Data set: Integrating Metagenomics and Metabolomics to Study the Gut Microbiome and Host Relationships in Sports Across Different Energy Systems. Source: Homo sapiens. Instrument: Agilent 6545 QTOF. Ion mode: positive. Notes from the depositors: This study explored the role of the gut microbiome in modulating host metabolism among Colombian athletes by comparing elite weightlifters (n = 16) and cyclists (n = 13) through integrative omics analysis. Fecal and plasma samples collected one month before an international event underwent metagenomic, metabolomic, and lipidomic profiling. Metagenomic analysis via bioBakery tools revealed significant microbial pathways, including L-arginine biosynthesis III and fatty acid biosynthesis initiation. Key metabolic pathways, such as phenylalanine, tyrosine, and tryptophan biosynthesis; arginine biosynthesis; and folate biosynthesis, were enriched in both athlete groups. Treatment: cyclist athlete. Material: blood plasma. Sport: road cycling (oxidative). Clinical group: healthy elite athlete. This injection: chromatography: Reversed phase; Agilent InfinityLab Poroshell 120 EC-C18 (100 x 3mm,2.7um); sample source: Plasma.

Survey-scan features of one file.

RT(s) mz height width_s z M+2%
567 1008.470 2.7e3 9 1 -
567 959.726 2.6e3 8 - -
567 1082.368 2.6e3 9 - -
567 1082.436 2.3e3 10 2 -
567 288.156 2.2e3 10 - -
567 1015.412 2.2e3 11 1 -
567 1070.874 2.1e3 15 - -
567 1009.583 1.9e3 4 - -
567 1010.000 1.8e3 6 - -
567 1022.998 1.7e3 5 - -
567 915.800 1.7e3 8 - -
567 1074.487 1.7e3 9 - -
567 1008.645 1.6e3 8 - -
567 1072.427 1.6e3 8 2 -
567 960.609 1.6e3 7 - -
568 1008.233 4.4e3 5 - -
568 1072.807 4.1e3 9 - -
568 1072.872 3.7e3 6 - -
568 1008.297 3.7e3 8 - -
568 1071.617 2.9e3 6 - -
568 1008.112 2.7e3 7 - -
568 1072.997 2.7e3 12 - -
568 1071.694 2.5e3 6 1 -
568 1010.056 1.7e3 7 - -
568 277.253 1.6e3 15 - -
568 433.332 1.4e3 8 - -
569 1071.183 6.7e3 12 - -
569 1009.829 2.8e3 10 - -
569 1009.887 2.0e3 8 - -
569 1009.704 2.0e3 7 - -
569 1064.808 2.0e3 10 - -
569 87.924 1.9e3 20 - -
569 1080.244 1.8e3 7 - -
569 1073.180 1.7e3 12 - -
569 1080.121 1.7e3 6 - -
569 1065.187 1.4e3 7 - -
570 1009.939 2.2e3 10 - -
570 1008.709 1.6e3 11 - -
570 1071.751 1.5e3 12 - -
570 1073.255 1.5e3 6 - -
